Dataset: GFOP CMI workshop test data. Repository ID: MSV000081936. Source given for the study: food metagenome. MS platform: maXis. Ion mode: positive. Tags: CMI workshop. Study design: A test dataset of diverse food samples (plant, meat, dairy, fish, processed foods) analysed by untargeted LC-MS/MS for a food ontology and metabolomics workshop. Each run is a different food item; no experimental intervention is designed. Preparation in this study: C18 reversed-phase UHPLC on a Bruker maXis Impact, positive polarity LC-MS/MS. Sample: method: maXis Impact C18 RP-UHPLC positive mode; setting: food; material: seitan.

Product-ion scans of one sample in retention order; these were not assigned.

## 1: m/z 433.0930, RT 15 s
104.9911 [5%]
138.0510 [5%]
140.0676 [4%]
147.0016 [4%]
177.0169 [5%]
191.0750 [4%]
199.9893 [5%]
203.0522 [8%]
214.0038 [6%]
219.0844 [5%]
267.0435 [60%]
268.0470 [6%]
365.1047 [100%]
366.1099 [15%]

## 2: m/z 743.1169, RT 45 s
105.0708 [9%]
122.0959 [20%]
540.0075 [3%]
622.0284 [100%]
623.0316 [15%]

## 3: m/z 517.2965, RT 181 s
86.0977 [24%]
131.1178 [39%]
163.0708 [19%]
196.1407 [7%]
197.1302 [12%]
201.1208 [8%]
214.1560 [21%]
225.1241 [29%]
226.1241 [6%]
242.1496 [100%]
243.1533 [9%]
276.1539 [8%]
372.1915 [6%]
386.2027 [7%]

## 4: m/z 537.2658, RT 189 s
70.0658 [10%]
129.1013 [8%]
155.1173 [10%]
159.1119 [85%]
160.1160 [10%]
183.1137 [12%]
187.1058 [21%]
200.1398 [28%]
301.1480 [16%]
324.1669 [11%]
359.2048 [17%]
413.2187 [14%]
430.2419 [100%]
431.2461 [18%]

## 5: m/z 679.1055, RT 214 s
101.0695 [10%]
110.0719 [8%]
156.0758 [19%]
197.1019 [16%]
208.0711 [15%]
225.0973 [100%]
226.1017 [14%]
257.1241 [9%]
338.1829 [46%]
339.1832 [15%]
445.7440 [8%]
522.7612 [11%]
529.7742 [9%]
601.8187 [9%]

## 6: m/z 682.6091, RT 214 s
101.0727 [10%]
110.0709 [15%]
156.0749 [13%]
183.1465 [8%]
197.1007 [10%]
208.0712 [10%]
225.0979 [100%]
226.1061 [12%]
338.1819 [54%]
339.1860 [9%]
529.7674 [17%]
530.2732 [15%]
601.8167 [12%]
602.3177 [8%]

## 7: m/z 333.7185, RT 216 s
70.0660 [12%]
112.0870 [5%]
115.0871 [5%]
116.0702 [30%]
169.1321 [7%]
185.1034 [19%]
197.1285 [6%]
211.1539 [4%]
239.1501 [100%]
240.1528 [14%]
256.1766 [53%]
257.1772 [6%]
284.1702 [4%]
327.2493 [22%]

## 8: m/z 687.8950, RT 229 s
198.1240 [11%]
226.1180 [61%]
239.1496 [10%]
244.0934 [11%]
261.1187 [15%]
341.1455 [27%]
355.2456 [9%]
358.1710 [100%]
359.1753 [19%]
388.7426 [11%]
467.2637 [12%]
523.3746 [16%]
551.3636 [48%]
552.3715 [15%]

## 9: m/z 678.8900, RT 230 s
198.1230 [7%]
226.0821 [8%]
226.1181 [28%]
239.1498 [8%]
243.1077 [20%]
323.1342 [13%]
339.2015 [7%]
340.1617 [100%]
341.1638 [19%]
388.7419 [7%]
467.2610 [10%]
523.3710 [15%]
551.3660 [50%]
552.3683 [20%]

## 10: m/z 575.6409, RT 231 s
129.1015 [11%]
136.0757 [87%]
137.0784 [8%]
165.0542 [46%]
182.0811 [100%]
183.0844 [10%]
193.0971 [20%]
239.1027 [40%]
296.1233 [11%]
302.1494 [9%]
308.6795 [8%]
508.7867 [16%]
544.3219 [10%]
558.3182 [7%]

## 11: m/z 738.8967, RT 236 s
129.1024 [22%]
147.0770 [22%]
157.0977 [19%]
257.1635 [19%]
285.1575 [22%]
302.1510 [33%]
474.2546 [21%]
523.7866 [19%]
552.3002 [26%]
552.8000 [19%]
616.3286 [16%]
618.3617 [35%]
646.3547 [100%]
647.3553 [28%]

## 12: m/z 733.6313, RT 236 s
129.1033 [74%]
163.0725 [70%]
183.1499 [73%]
189.0869 [33%]
211.1457 [37%]
229.1555 [100%]
264.1216 [50%]
312.1941 [34%]
427.7483 [37%]
436.7525 [39%]
474.2581 [79%]
493.2957 [42%]
646.3564 [40%]
657.3718 [36%]

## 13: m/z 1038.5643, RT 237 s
147.0777 [18%]
211.1453 [21%]
228.1349 [15%]
257.1254 [30%]
258.1098 [33%]
275.1358 [49%]
310.2136 [16%]
374.2064 [18%]
438.2731 [20%]
584.3442 [100%]
585.3463 [29%]
974.5312 [16%]
975.0287 [15%]
1038.5626 [27%]

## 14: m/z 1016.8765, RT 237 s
147.0766 [43%]
211.1455 [20%]
228.1362 [21%]
257.1257 [57%]
258.1105 [56%]
275.1364 [85%]
374.2064 [22%]
438.2748 [25%]
483.2223 [19%]
509.3221 [35%]
582.2919 [20%]
584.3433 [100%]
585.3453 [35%]
975.5806 [25%]

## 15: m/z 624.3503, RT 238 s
183.1499 [3%]
197.1046 [6%]
208.0729 [5%]
225.0992 [45%]
226.1026 [5%]
229.1559 [38%]
230.1588 [5%]
338.1847 [23%]
339.1870 [4%]
477.9917 [4%]
525.3077 [3%]
540.0084 [11%]
558.0210 [4%]
622.0319 [100%]

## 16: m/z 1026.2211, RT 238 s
147.0770 [52%]
228.1350 [30%]
257.1259 [67%]
258.1094 [74%]
275.1367 [97%]
374.2056 [48%]
424.2580 [25%]
483.2227 [28%]
551.3693 [36%]
570.3277 [100%]
571.3314 [30%]
582.2919 [28%]
584.3433 [39%]
1017.6242 [29%]

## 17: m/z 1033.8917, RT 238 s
147.0774 [34%]
211.1454 [21%]
228.1361 [17%]
257.1260 [59%]
258.1108 [60%]
275.1366 [88%]
310.2149 [18%]
374.2054 [31%]
438.2733 [26%]
551.3698 [16%]
584.3442 [100%]
585.3458 [29%]
1021.5661 [17%]
1033.8903 [25%]

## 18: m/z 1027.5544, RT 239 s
147.0770 [44%]
211.1460 [25%]
228.1363 [26%]
257.1257 [70%]
258.1105 [77%]
275.1366 [100%]
374.2049 [29%]
438.2746 [24%]
483.2213 [26%]
570.3263 [27%]
582.2925 [27%]
584.3439 [95%]
585.3471 [28%]
1007.6057 [27%]

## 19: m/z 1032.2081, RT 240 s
147.0772 [38%]
211.1464 [25%]
228.1359 [20%]
241.0831 [20%]
257.1250 [57%]
258.1101 [64%]
275.1362 [83%]
310.2155 [18%]
374.2045 [26%]
438.2750 [30%]
483.2235 [20%]
582.2886 [20%]
584.3441 [100%]
585.3470 [44%]

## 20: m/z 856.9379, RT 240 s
182.0809 [21%]
226.1190 [17%]
230.1156 [17%]
257.1263 [19%]
326.1337 [16%]
584.3433 [17%]
635.8339 [18%]
640.2929 [20%]
645.3696 [49%]
673.3658 [100%]
674.3721 [36%]
854.4234 [29%]
854.9318 [24%]
856.9352 [25%]

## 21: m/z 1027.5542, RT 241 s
147.0773 [28%]
211.1453 [18%]
228.1358 [14%]
257.1258 [49%]
258.1103 [47%]
275.1366 [73%]
310.2140 [17%]
374.2058 [22%]
438.2745 [26%]
551.3704 [36%]
584.3441 [100%]
585.3476 [30%]
1017.6282 [30%]
1018.6295 [16%]

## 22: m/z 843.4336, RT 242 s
182.0825 [26%]
269.1151 [14%]
308.1291 [9%]
315.1676 [11%]
326.1360 [13%]
474.2538 [9%]
482.2281 [11%]
523.7897 [10%]
618.3597 [27%]
622.3307 [11%]
640.3019 [21%]
646.3549 [100%]
647.3571 [34%]
843.4302 [11%]

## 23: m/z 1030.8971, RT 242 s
147.0771 [29%]
211.1456 [19%]
257.1262 [46%]
258.1105 [48%]
275.1369 [69%]
310.2152 [16%]
374.2058 [21%]
438.2744 [24%]
551.3708 [36%]
582.2927 [15%]
584.3443 [100%]
585.3471 [30%]
1017.6288 [33%]
1018.6302 [19%]

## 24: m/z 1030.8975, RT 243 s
147.0774 [33%]
211.1458 [19%]
257.1266 [48%]
258.1109 [48%]
275.1373 [70%]
374.2066 [20%]
438.2753 [25%]
483.2236 [17%]
551.3712 [41%]
582.2930 [20%]
584.3456 [100%]
585.3482 [32%]
1017.6290 [37%]
1018.6317 [21%]

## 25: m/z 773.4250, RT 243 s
130.0506 [27%]
147.0775 [44%]
183.1502 [27%]
211.1459 [42%]
226.1202 [55%]
257.1261 [63%]
258.1110 [59%]
275.1366 [41%]
340.1645 [27%]
483.2229 [34%]
551.3712 [100%]
552.3730 [29%]
582.2936 [24%]
584.3446 [50%]

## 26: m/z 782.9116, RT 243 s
101.0714 [11%]
147.0775 [15%]
226.1202 [37%]
257.1266 [17%]
258.1108 [13%]
388.7457 [26%]
389.2480 [12%]
445.2871 [18%]
467.2679 [12%]
523.3757 [24%]
551.3719 [100%]
552.3734 [35%]
776.4843 [34%]
777.4891 [15%]

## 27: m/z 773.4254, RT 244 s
130.0506 [28%]
147.0777 [45%]
183.1508 [30%]
211.1458 [42%]
226.1206 [62%]
257.1268 [58%]
258.1115 [60%]
275.1377 [37%]
340.1653 [28%]
355.1656 [29%]
483.2241 [38%]
551.3714 [100%]
552.3739 [30%]
584.3453 [52%]

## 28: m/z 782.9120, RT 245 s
115.0882 [13%]
147.0778 [13%]
226.1206 [40%]
257.1262 [21%]
258.1130 [13%]
339.2076 [13%]
388.7458 [24%]
389.2464 [12%]
445.2883 [15%]
523.3763 [26%]
551.3723 [100%]
552.3766 [30%]
776.4853 [38%]
777.4882 [18%]

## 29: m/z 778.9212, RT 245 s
101.0717 [12%]
147.0780 [14%]
211.1463 [14%]
226.1198 [43%]
257.1271 [14%]
258.1114 [16%]
275.1375 [14%]
340.1657 [12%]
388.7462 [20%]
445.2890 [13%]
523.3762 [24%]
551.3731 [100%]
552.3740 [31%]
776.4842 [35%]

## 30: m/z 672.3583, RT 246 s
70.0666 [15%]
84.0825 [14%]
86.0978 [13%]
129.1036 [45%]
183.1514 [14%]
186.1264 [18%]
187.1085 [16%]
203.1038 [11%]
214.1216 [12%]
226.1570 [20%]
229.1562 [100%]
230.1593 [21%]
493.2950 [17%]
657.3754 [12%]

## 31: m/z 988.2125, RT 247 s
130.0509 [18%]
147.0782 [52%]
183.1517 [10%]
211.1463 [27%]
226.1211 [14%]
246.1470 [41%]
310.2166 [29%]
456.2875 [100%]
457.2909 [29%]
483.2263 [16%]
509.3188 [13%]
551.3715 [27%]
552.3734 [8%]
582.2961 [16%]

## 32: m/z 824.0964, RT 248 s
110.0728 [9%]
130.0516 [18%]
147.0774 [49%]
183.1517 [33%]
211.1460 [30%]
260.1633 [22%]
357.2181 [100%]
358.2208 [19%]
567.3563 [8%]
669.2768 [7%]
697.2695 [25%]
698.2715 [6%]
810.3566 [30%]
811.3587 [10%]

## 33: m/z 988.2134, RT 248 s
130.0505 [12%]
147.0778 [56%]
183.1521 [14%]
211.1472 [26%]
226.1227 [14%]
246.1484 [49%]
310.2188 [28%]
355.1675 [9%]
456.2870 [100%]
457.2930 [28%]
483.2255 [18%]
551.3752 [24%]
582.2926 [18%]
678.8981 [10%]

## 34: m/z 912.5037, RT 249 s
226.1201 [9%]
229.1571 [100%]
230.1602 [15%]
328.2256 [6%]
340.1664 [4%]
355.1656 [9%]
372.1945 [3%]
483.2256 [13%]
509.3193 [4%]
551.3721 [14%]
552.3751 [5%]
582.2961 [7%]
597.3082 [4%]
776.4843 [3%]

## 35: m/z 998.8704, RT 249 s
130.0515 [8%]
147.0781 [33%]
183.1504 [10%]
211.1463 [20%]
226.1213 [10%]
278.1200 [46%]
342.1896 [11%]
483.2257 [13%]
488.2607 [100%]
489.2636 [23%]
490.2618 [8%]
551.3746 [21%]
552.3784 [6%]
582.2959 [11%]

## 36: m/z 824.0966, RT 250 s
129.1041 [12%]
130.0510 [20%]
147.0773 [60%]
183.1506 [42%]
211.1462 [26%]
226.1192 [12%]
257.1301 [11%]
260.1648 [20%]
357.2176 [100%]
358.2181 [24%]
372.1947 [19%]
697.2718 [25%]
810.3538 [25%]
811.3572 [12%]

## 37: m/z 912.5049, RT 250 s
101.0709 [5%]
226.1209 [14%]
229.1571 [100%]
230.1609 [16%]
328.2237 [6%]
354.1832 [4%]
355.1656 [12%]
372.1899 [4%]
469.2517 [5%]
483.2235 [16%]
504.2884 [5%]
551.3751 [21%]
552.3742 [5%]
582.2950 [7%]

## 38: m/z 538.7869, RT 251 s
101.0721 [34%]
110.0729 [88%]
129.0669 [31%]
129.1028 [29%]
197.1326 [33%]
217.1379 [33%]
235.1219 [36%]
240.1013 [100%]
245.1316 [60%]
253.1339 [36%]
344.2023 [30%]
368.1646 [76%]
369.1650 [27%]
481.2645 [32%]

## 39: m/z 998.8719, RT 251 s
147.0783 [41%]
183.1522 [12%]
211.1458 [25%]
226.1225 [13%]
278.1194 [38%]
279.1223 [9%]
342.1906 [17%]
355.1651 [13%]
483.2268 [13%]
488.2618 [100%]
489.2618 [28%]
490.2658 [10%]
551.3745 [25%]
582.3005 [14%]

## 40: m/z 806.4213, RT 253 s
130.0537 [37%]
147.0781 [100%]
159.0939 [92%]
200.1433 [80%]
228.1379 [71%]
260.1646 [94%]
272.1806 [32%]
343.1667 [34%]
356.1977 [82%]
446.2451 [27%]
455.2673 [34%]
570.2976 [31%]
584.2788 [22%]
597.3096 [22%]

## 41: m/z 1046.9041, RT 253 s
147.0780 [34%]
211.1461 [21%]
228.1384 [17%]
257.1284 [55%]
258.1124 [55%]
275.1386 [77%]
310.2166 [17%]
374.2075 [23%]
438.2781 [30%]
483.2269 [21%]
582.2978 [22%]
584.3488 [100%]
585.3525 [33%]
599.3735 [30%]

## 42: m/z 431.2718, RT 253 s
86.0985 [53%]
141.1058 [4%]
146.0614 [20%]
159.0940 [14%]
167.0774 [5%]
170.0619 [5%]
188.0737 [100%]
189.0768 [10%]
199.1850 [42%]
200.1861 [9%]
205.0663 [7%]
205.1012 [39%]
318.1843 [19%]
428.7397 [4%]

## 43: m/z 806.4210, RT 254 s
101.0725 [18%]
130.0523 [33%]
147.0789 [100%]
159.0936 [74%]
200.1429 [68%]
228.1373 [48%]
260.1657 [59%]
272.1810 [23%]
343.1660 [22%]
356.1988 [65%]
370.1765 [25%]
446.2479 [20%]
469.2480 [23%]
570.3029 [20%]

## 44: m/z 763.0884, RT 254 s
70.0674 [8%]
101.0729 [6%]
129.1041 [7%]
183.1520 [14%]
211.1473 [6%]
229.1581 [100%]
230.1612 [11%]
257.1285 [7%]
339.2069 [8%]
558.2488 [11%]
586.2368 [18%]
587.2426 [6%]
699.3234 [21%]
700.3304 [8%]

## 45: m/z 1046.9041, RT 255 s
147.0780 [33%]
183.1531 [22%]
211.1465 [38%]
257.1292 [54%]
258.1131 [51%]
275.1391 [66%]
310.2165 [25%]
374.2121 [22%]
438.2771 [23%]
483.2267 [22%]
582.2958 [21%]
584.3502 [100%]
585.3479 [25%]
599.3754 [28%]

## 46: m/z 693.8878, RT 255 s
129.1049 [93%]
157.0994 [86%]
185.0946 [51%]
268.1677 [72%]
299.2116 [50%]
327.2058 [48%]
367.2392 [49%]
415.1877 [48%]
424.2622 [88%]
466.2003 [73%]
484.2135 [60%]
502.2212 [73%]
583.2803 [100%]
601.2938 [84%]

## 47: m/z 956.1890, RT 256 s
183.1521 [20%]
211.1482 [29%]
226.1223 [8%]
263.1459 [10%]
340.1678 [5%]
355.1671 [10%]
360.2011 [100%]
361.2040 [21%]
362.1973 [6%]
459.2681 [5%]
483.2281 [15%]
551.3734 [19%]
552.3749 [6%]
582.2974 [12%]

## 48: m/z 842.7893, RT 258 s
129.1048 [7%]
130.0526 [19%]
147.0787 [53%]
183.1523 [41%]
211.1487 [31%]
257.1285 [7%]
260.1641 [22%]
339.2086 [14%]
357.2197 [100%]
358.2230 [18%]
567.3599 [9%]
697.2765 [23%]
810.3596 [23%]
811.3618 [8%]

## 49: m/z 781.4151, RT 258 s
70.0680 [4%]
101.0721 [4%]
110.0738 [7%]
129.1052 [6%]
183.1527 [9%]
229.1587 [100%]
230.1628 [11%]
257.1299 [4%]
441.2145 [4%]
569.2773 [5%]
669.2761 [7%]
679.2663 [4%]
697.2748 [16%]
698.2796 [6%]

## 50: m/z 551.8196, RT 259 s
167.0839 [21%]
185.0957 [22%]
187.1492 [32%]
197.0974 [48%]
215.1061 [27%]
270.1145 [20%]
270.1499 [20%]
271.1816 [20%]
274.1943 [46%]
280.1340 [52%]
298.1438 [75%]
316.1577 [24%]
387.2800 [100%]
411.2302 [19%]

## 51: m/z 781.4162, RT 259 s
110.0743 [5%]
129.1055 [6%]
183.1511 [10%]
229.1594 [100%]
230.1629 [15%]
240.1053 [5%]
257.1273 [6%]
339.2090 [6%]
441.2141 [5%]
525.3156 [6%]
669.2831 [6%]
697.2767 [16%]
698.2866 [6%]
778.9831 [6%]

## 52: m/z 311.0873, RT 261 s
92.0520 [16%]
108.0465 [32%]
127.0530 [3%]
154.0647 [9%]
155.0716 [9%]
156.0144 [36%]
156.0800 [100%]
157.0174 [4%]
157.0818 [6%]
173.0623 [7%]
218.0271 [12%]
230.0831 [5%]
245.1067 [13%]
311.0885 [27%]

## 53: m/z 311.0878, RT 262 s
92.0518 [22%]
108.0466 [36%]
127.0531 [4%]
141.0564 [5%]
154.0641 [11%]
155.0725 [8%]
156.0148 [38%]
156.0800 [100%]
157.0823 [8%]
173.0620 [8%]
218.0274 [8%]
230.0848 [6%]
245.1076 [11%]
311.0879 [18%]

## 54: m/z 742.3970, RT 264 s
101.0733 [20%]
159.0952 [100%]
200.1432 [79%]
228.1393 [52%]
301.1618 [68%]
318.1873 [44%]
343.1708 [16%]
356.2014 [51%]
370.1806 [27%]
455.2697 [20%]
469.2517 [18%]
570.3011 [20%]
584.2787 [19%]
597.3135 [19%]

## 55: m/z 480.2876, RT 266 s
70.0660 [15%]
86.0993 [8%]
120.0834 [9%]
130.0696 [19%]
138.1296 [6%]
159.0931 [14%]
187.1103 [100%]
225.1745 [40%]
226.1777 [7%]
242.2038 [19%]
253.1684 [10%]
378.1075 [8%]
389.2785 [7%]
400.2441 [10%]

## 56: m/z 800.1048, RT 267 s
70.0672 [5%]
101.0730 [5%]
110.0741 [7%]
129.1051 [5%]
183.1527 [12%]
226.1239 [4%]
229.1600 [100%]
230.1632 [14%]
339.2127 [5%]
595.3343 [4%]
669.2794 [6%]
679.2653 [5%]
697.2755 [16%]
698.2765 [6%]

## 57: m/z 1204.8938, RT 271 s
226.1223 [36%]
235.1124 [11%]
257.1307 [19%]
354.1831 [25%]
407.2000 [100%]
408.2048 [28%]
452.2249 [12%]
467.2728 [14%]
476.2623 [11%]
708.4228 [14%]
732.3844 [30%]
733.3898 [13%]
873.4686 [13%]
1055.6086 [13%]

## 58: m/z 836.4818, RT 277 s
110.0747 [32%]
120.0838 [25%]
226.1227 [45%]
227.1252 [16%]
235.1235 [14%]
253.1337 [25%]
338.2124 [15%]
355.1702 [15%]
451.2451 [19%]
485.2869 [25%]
551.3790 [14%]
721.4115 [25%]
722.4207 [16%]
836.4866 [100%]

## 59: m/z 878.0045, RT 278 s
101.0725 [20%]
198.1284 [27%]
217.1366 [18%]
226.1239 [100%]
233.1313 [16%]
240.1030 [25%]
257.1309 [31%]
323.1779 [16%]
340.1699 [15%]
353.1884 [19%]
354.1842 [33%]
451.2398 [32%]
551.3770 [30%]
596.3322 [18%]

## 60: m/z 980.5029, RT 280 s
133.0631 [36%]
147.0798 [23%]
204.1009 [24%]
217.1381 [33%]
226.1239 [100%]
245.1333 [27%]
257.1304 [23%]
316.1714 [27%]
323.1797 [23%]
340.2084 [24%]
354.1848 [27%]
448.2306 [76%]
451.2413 [51%]
696.4888 [23%]

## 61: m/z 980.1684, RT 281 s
101.0727 [21%]
198.1260 [18%]
217.1373 [18%]
226.1228 [100%]
245.1335 [20%]
257.1295 [22%]
323.1765 [15%]
354.1841 [31%]
448.2274 [17%]
451.2384 [40%]
452.2414 [16%]
551.3771 [21%]
582.2975 [14%]
711.3656 [16%]

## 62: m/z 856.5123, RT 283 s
187.1123 [62%]
226.1238 [89%]
300.1776 [28%]
314.2137 [37%]
357.2007 [41%]
451.2381 [26%]
539.3098 [64%]
551.3785 [29%]
557.3209 [100%]
558.3246 [35%]
642.4146 [38%]
652.3933 [34%]
670.4066 [99%]
671.4092 [36%]

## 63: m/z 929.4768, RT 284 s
115.0888 [23%]
116.0731 [38%]
120.0834 [31%]
198.1278 [31%]
226.1232 [100%]
233.1337 [20%]
263.1434 [25%]
354.1867 [23%]
407.2032 [17%]
451.2369 [30%]
551.3770 [24%]
775.4252 [19%]
888.5122 [39%]
889.5120 [21%]

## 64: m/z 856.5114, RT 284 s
115.0903 [18%]
198.1279 [32%]
217.1387 [18%]
226.1240 [100%]
233.1329 [18%]
240.1030 [21%]
257.1299 [21%]
354.1852 [25%]
357.2018 [17%]
451.2429 [33%]
539.3111 [24%]
551.3793 [25%]
557.3188 [33%]
670.4061 [34%]

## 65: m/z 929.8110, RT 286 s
116.0733 [28%]
120.0832 [35%]
198.1264 [25%]
217.1393 [30%]
226.1229 [100%]
227.1258 [24%]
233.1357 [18%]
261.1277 [17%]
263.1418 [21%]
339.2114 [17%]
354.1832 [44%]
451.2387 [40%]
551.3824 [20%]
888.5139 [33%]

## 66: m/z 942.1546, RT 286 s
101.0721 [17%]
115.0884 [20%]
198.1265 [19%]
217.1382 [25%]
226.1239 [100%]
240.1032 [14%]
257.1280 [16%]
334.1784 [17%]
339.2030 [15%]
354.1856 [36%]
355.1891 [15%]
451.2379 [21%]
470.2527 [15%]
551.3743 [24%]

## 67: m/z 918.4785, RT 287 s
115.0890 [14%]
198.1263 [10%]
217.1378 [9%]
226.1240 [58%]
233.1333 [12%]
263.1461 [100%]
264.1485 [17%]
334.1810 [10%]
339.2126 [9%]
354.1831 [26%]
441.2169 [13%]
451.2410 [18%]
551.3748 [12%]
696.4888 [12%]

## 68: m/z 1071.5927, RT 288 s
101.0758 [12%]
198.1287 [14%]
217.1356 [15%]
226.1237 [98%]
240.1021 [13%]
257.1275 [19%]
339.2088 [12%]
340.2109 [13%]
354.1862 [67%]
355.1907 [12%]
451.2383 [16%]
482.2517 [14%]
598.3046 [21%]
1071.6034 [100%]

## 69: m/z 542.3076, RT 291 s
86.0991 [11%]
129.0681 [9%]
132.0850 [5%]
144.0800 [5%]
146.0634 [12%]
159.0955 [24%]
188.0740 [100%]
189.0772 [15%]
197.1135 [5%]
197.1341 [13%]
205.1017 [59%]
206.1011 [7%]
225.1291 [5%]
318.1897 [15%]

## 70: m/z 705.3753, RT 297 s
86.0975 [6%]
129.1051 [6%]
141.1013 [8%]
159.0941 [100%]
160.0975 [10%]
197.1317 [6%]
272.1812 [10%]
300.1744 [17%]
338.2146 [8%]
351.1411 [23%]
368.1673 [13%]
496.2999 [6%]
524.2949 [17%]
525.2938 [6%]

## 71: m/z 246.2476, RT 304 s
88.0774 [8%]
102.0952 [4%]
106.0872 [10%]
228.2376 [22%]
246.2479 [100%]

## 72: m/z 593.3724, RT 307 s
70.0678 [11%]
86.0984 [47%]
130.0684 [15%]
141.1055 [46%]
159.0942 [10%]
169.0998 [100%]
211.1488 [8%]
225.1745 [17%]
242.2020 [11%]
245.1918 [36%]
253.1714 [13%]
282.1864 [38%]
413.2832 [42%]
414.2900 [9%]

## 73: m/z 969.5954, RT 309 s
300.1978 [100%]
301.2003 [22%]
314.2137 [28%]
357.2016 [28%]
371.2378 [18%]
484.3209 [17%]
539.3093 [46%]
557.3164 [82%]
558.3205 [34%]
642.4119 [41%]
652.3934 [32%]
670.4042 [98%]
671.4092 [43%]
969.5964 [33%]

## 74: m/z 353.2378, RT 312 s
231.0972 [2%]
247.0913 [1%]
251.0991 [1%]
257.1110 [2%]
259.1252 [2%]
269.1120 [7%]
270.1155 [2%]
287.1226 [11%]
288.1259 [3%]
333.1808 [1%]
334.1838 [2%]
335.2252 [2%]
351.1902 [7%]
353.2374 [100%]

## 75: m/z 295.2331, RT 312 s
81.0723 [41%]
91.0571 [45%]
93.0713 [40%]
105.0718 [37%]
107.0879 [52%]
109.1038 [32%]
119.0878 [47%]
121.1032 [41%]
133.1029 [41%]
147.1196 [61%]
151.1149 [100%]
163.1157 [49%]
165.1319 [46%]
277.2209 [58%]

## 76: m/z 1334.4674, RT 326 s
217.1366 [24%]
226.1212 [28%]
245.1323 [22%]
316.1745 [22%]
354.1839 [26%]
448.2293 [100%]
449.2307 [34%]
509.2773 [23%]
637.3409 [22%]
694.3688 [55%]
695.3694 [24%]
807.4523 [43%]
808.4540 [23%]
920.5373 [20%]

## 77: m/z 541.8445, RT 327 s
86.0989 [54%]
132.1038 [12%]
141.1044 [24%]
159.0950 [43%]
169.1000 [49%]
173.1319 [100%]
201.1276 [36%]
244.1108 [15%]
245.1890 [26%]
282.1892 [22%]
300.1793 [19%]
314.2144 [16%]
357.1993 [36%]
413.2823 [23%]

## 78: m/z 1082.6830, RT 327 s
169.1000 [11%]
282.1877 [16%]
314.2156 [10%]
357.1995 [11%]
413.2838 [100%]
414.2871 [24%]
539.3085 [21%]
557.3187 [40%]
558.3202 [13%]
642.4102 [16%]
652.3948 [21%]
670.4037 [51%]
671.4085 [20%]
1082.6812 [29%]

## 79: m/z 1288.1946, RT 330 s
226.1218 [26%]
263.1442 [100%]
264.1474 [13%]
314.1523 [13%]
334.1834 [13%]
354.1840 [28%]
452.2553 [19%]
509.2834 [12%]
526.3121 [12%]
637.3459 [18%]
694.3658 [31%]
695.3683 [19%]
807.4510 [24%]
920.5410 [13%]

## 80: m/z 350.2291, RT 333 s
67.0562 [10%]
81.0726 [16%]
109.1035 [92%]
137.0985 [14%]
155.1096 [97%]
156.1124 [10%]
173.1210 [100%]
174.1232 [18%]
211.0666 [18%]
229.0787 [56%]
230.0821 [10%]
247.0906 [92%]
258.0810 [15%]
276.0880 [11%]

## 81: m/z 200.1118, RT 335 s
79.0574 [5%]
81.0358 [7%]
106.0677 [15%]
107.0731 [15%]
108.0463 [23%]
109.0545 [100%]
110.0577 [6%]
198.0972 [5%]
200.1109 [36%]

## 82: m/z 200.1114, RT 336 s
106.0676 [23%]
107.0754 [18%]
108.0472 [20%]
109.0540 [100%]
170.1002 [5%]
184.0795 [5%]
185.0830 [6%]
198.0936 [5%]
200.1095 [22%]

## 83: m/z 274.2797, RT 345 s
88.0786 [5%]
102.0930 [2%]
106.0875 [6%]
115.0558 [1%]
117.0707 [3%]
137.0620 [3%]
145.0671 [7%]
162.0700 [3%]
177.0946 [4%]
212.2438 [2%]
230.2523 [4%]
256.2690 [17%]
257.2750 [4%]
274.2793 [100%]

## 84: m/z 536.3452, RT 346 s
104.1089 [15%]
125.0015 [4%]
184.0768 [100%]
185.0788 [4%]
258.1135 [3%]
335.2664 [3%]
500.3248 [4%]
518.3334 [33%]
519.3361 [10%]
520.3395 [2%]

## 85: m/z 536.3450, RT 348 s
104.1096 [19%]
125.0017 [4%]
184.0769 [100%]
185.0841 [4%]
258.1176 [3%]
335.2637 [3%]
500.3170 [5%]
518.3322 [34%]
519.3338 [9%]

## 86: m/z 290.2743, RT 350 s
88.0765 [16%]
118.0894 [9%]
242.1968 [5%]
242.2532 [100%]
243.2568 [16%]
290.2759 [34%]

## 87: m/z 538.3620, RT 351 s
86.0988 [5%]
104.1087 [13%]
184.0759 [100%]
185.0805 [6%]
476.2560 [6%]
518.3352 [14%]
538.3674 [11%]

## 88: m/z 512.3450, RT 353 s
86.0981 [2%]
104.1093 [23%]
125.0029 [7%]
184.0766 [100%]
185.0802 [5%]
258.1158 [4%]
311.2640 [4%]
494.3325 [7%]
512.3439 [28%]

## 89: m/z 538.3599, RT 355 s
104.1093 [24%]
125.0015 [6%]
184.0762 [100%]
185.0799 [8%]
258.1151 [5%]
518.3311 [34%]
519.3336 [6%]
538.3655 [8%]

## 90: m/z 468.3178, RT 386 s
86.0975 [6%]
104.1082 [17%]
125.0024 [12%]
184.0769 [100%]
185.0790 [6%]
285.2472 [5%]
286.2480 [2%]
450.3055 [5%]
468.3169 [10%]

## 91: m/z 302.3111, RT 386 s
88.0756 [5%]
106.0884 [5%]
258.2834 [4%]
284.3011 [20%]
302.3101 [100%]
